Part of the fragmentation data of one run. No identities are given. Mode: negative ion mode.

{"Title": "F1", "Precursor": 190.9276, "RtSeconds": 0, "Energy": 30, "ions": [[102.949,1.000]]}

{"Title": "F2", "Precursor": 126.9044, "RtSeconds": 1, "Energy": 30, "ions": [[126.905,1.000]]}

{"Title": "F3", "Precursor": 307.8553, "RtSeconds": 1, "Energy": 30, "ions": [[101.940,0.958],[129.880,1.000]]}

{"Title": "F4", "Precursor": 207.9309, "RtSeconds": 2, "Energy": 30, "ions": [[101.939,1.000]]}

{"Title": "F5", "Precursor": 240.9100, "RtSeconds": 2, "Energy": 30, "ions": [[150.917,1.000]]}

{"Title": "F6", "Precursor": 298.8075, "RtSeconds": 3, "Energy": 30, "ions": [[126.905,1.000],[164.852,0.225]]}

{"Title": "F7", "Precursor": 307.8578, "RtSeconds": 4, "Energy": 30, "ions": [[101.941,1.000]]}

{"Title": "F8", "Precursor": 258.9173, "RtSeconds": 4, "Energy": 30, "ions": [[102.949,1.000]]}

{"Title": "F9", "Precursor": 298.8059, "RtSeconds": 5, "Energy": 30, "ions": [[126.905,1.000]]}

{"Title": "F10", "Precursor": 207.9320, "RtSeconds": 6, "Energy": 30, "ions": [[127.870,1.000]]}

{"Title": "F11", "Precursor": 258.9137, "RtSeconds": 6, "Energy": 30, "ions": [[102.948,1.000]]}

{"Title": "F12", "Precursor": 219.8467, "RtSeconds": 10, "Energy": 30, "ions": [[166.865,1.000]]}

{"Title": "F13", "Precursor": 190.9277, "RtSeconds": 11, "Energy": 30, "ions": [[102.947,1.000]]}

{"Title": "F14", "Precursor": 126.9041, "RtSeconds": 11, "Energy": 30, "ions": [[126.904,1.000]]}

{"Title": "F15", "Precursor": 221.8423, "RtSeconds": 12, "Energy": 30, "ions": [[115.144,1.000]]}

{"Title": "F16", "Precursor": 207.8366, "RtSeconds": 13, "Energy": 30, "ions": [[125.871,0.514],[127.869,1.000]]}

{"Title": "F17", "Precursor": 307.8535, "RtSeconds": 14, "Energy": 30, "ions": [[129.881,1.000],[300.928,0.156]]}

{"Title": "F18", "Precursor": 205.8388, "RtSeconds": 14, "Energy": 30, "ions": [[125.873,1.000]]}

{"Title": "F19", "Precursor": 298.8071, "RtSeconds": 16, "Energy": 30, "ions": [[126.904,1.000]]}

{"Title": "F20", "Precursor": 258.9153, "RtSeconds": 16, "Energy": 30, "ions": [[102.948,1.000]]}

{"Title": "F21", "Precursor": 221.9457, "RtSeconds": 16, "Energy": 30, "ions": [[101.941,1.000],[102.949,0.842]]}

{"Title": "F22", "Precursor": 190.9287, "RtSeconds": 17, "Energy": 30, "ions": [[102.947,1.000]]}

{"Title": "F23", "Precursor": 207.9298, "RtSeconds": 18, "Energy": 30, "ions": [[162.838,1.000]]}

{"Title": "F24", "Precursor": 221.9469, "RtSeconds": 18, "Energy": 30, "ions": [[101.941,1.000]]}

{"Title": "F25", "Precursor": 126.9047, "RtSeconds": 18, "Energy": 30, "ions": [[126.904,1.000]]}

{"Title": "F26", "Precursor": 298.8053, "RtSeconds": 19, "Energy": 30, "ions": [[126.904,1.000]]}

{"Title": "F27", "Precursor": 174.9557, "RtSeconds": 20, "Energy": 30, "ions": [[128.417,1.000]]}

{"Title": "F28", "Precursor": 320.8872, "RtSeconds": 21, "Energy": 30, "ions": [[146.959,1.000]]}

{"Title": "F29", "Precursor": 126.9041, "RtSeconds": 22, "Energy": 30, "ions": [[126.904,1.000]]}

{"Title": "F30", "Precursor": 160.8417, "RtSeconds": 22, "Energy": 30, "ions": [[143.888,1.000]]}

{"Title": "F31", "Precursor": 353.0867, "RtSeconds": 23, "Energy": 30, "ions": [[176.903,0.221],[191.057,1.000]]}

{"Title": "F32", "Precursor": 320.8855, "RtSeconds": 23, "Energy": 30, "ions": [[146.960,1.000]]}

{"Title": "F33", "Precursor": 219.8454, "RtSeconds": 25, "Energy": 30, "ions": [[166.865,1.000]]}

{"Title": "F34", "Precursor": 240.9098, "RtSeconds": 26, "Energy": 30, "ions": [[148.902,0.642],[150.914,1.000]]}

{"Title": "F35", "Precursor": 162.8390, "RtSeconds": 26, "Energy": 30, "ions": [[131.702,1.000]]}

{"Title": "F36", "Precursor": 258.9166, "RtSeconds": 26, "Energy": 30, "ions": [[102.948,1.000]]}

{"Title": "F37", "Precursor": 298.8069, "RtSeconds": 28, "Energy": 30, "ions": [[126.904,1.000]]}

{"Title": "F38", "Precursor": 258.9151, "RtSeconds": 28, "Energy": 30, "ions": [[102.948,1.000]]}

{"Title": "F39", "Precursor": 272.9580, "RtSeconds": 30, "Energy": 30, "ions": [[114.989,1.000],[130.981,0.334]]}

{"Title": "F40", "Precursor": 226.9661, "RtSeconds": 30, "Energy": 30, "ions": [[114.989,1.000]]}

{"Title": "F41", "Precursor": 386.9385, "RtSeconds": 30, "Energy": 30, "ions": [[114.988,0.561],[115.235,0.039],[130.987,0.045],[158.978,1.000]]}

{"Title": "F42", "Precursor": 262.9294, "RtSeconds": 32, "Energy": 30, "ions": [[104.959,1.000],[120.955,0.148],[146.956,0.066]]}

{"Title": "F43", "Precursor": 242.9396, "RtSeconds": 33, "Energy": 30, "ions": [[114.988,1.000],[130.984,0.249]]}

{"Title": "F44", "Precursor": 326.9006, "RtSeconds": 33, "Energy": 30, "ions": [[114.988,1.000],[130.983,0.100],[158.978,0.263]]}

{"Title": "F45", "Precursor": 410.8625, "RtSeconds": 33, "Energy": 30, "ions": [[114.988,0.531],[130.983,0.046],[158.977,1.000]]}

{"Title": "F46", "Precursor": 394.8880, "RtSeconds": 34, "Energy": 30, "ions": [[114.988,0.730],[115.160,0.103],[158.978,1.000]]}

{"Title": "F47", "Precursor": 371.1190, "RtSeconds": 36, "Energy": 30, "ions": [[127.040,0.028],[173.045,0.023],[191.056,1.000]]}

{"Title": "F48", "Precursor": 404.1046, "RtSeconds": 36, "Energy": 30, "ions": [[143.655,1.000]]}

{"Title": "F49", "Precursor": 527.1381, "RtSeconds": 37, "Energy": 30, "ions": [[110.985,0.188],[152.994,0.026],[185.021,1.000]]}

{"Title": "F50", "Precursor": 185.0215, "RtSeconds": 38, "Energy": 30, "ions": [[110.984,1.000]]}

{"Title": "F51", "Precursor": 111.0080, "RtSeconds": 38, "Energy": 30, "ions": [[108.447,1.000]]}

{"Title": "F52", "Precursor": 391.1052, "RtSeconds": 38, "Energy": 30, "ions": [[110.985,0.021],[143.033,0.013],[173.044,0.017],[191.053,0.030],[217.052,0.058],[317.057,0.016],[391.106,1.000]]}

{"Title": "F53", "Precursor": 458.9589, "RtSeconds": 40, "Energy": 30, "ions": [[111.008,1.000],[129.019,0.095],[191.020,0.664],[191.057,0.905],[267.073,0.305]]}

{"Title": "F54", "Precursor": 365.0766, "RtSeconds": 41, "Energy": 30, "ions": [[110.984,0.132],[185.022,0.052],[191.056,1.000],[210.994,0.060]]}

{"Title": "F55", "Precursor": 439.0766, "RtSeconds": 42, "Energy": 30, "ions": [[133.015,0.596],[191.054,1.000],[378.407,0.357]]}

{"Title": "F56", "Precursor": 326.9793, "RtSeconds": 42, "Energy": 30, "ions": [[111.008,0.441],[173.046,0.130],[191.056,1.000]]}

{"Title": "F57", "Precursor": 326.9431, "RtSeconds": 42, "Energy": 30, "ions": [[111.008,0.931],[127.038,0.083],[173.044,0.073],[191.055,1.000]]}

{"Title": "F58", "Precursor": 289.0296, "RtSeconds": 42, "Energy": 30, "ions": [[111.007,0.299],[191.055,1.000],[191.338,0.099]]}

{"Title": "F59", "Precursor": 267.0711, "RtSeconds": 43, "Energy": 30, "ions": [[191.056,1.000]]}

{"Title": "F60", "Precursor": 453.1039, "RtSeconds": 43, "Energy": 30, "ions": [[110.983,0.349],[317.055,1.000]]}

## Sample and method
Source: Ipomoea batatas
Acquired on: Shimadzu LCMS-9030
Material: leaves
Method: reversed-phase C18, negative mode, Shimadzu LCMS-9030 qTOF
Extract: 80% methanol
Strain: Atacama
Run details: number: 1; sample source: leaves Biological Replication
Project: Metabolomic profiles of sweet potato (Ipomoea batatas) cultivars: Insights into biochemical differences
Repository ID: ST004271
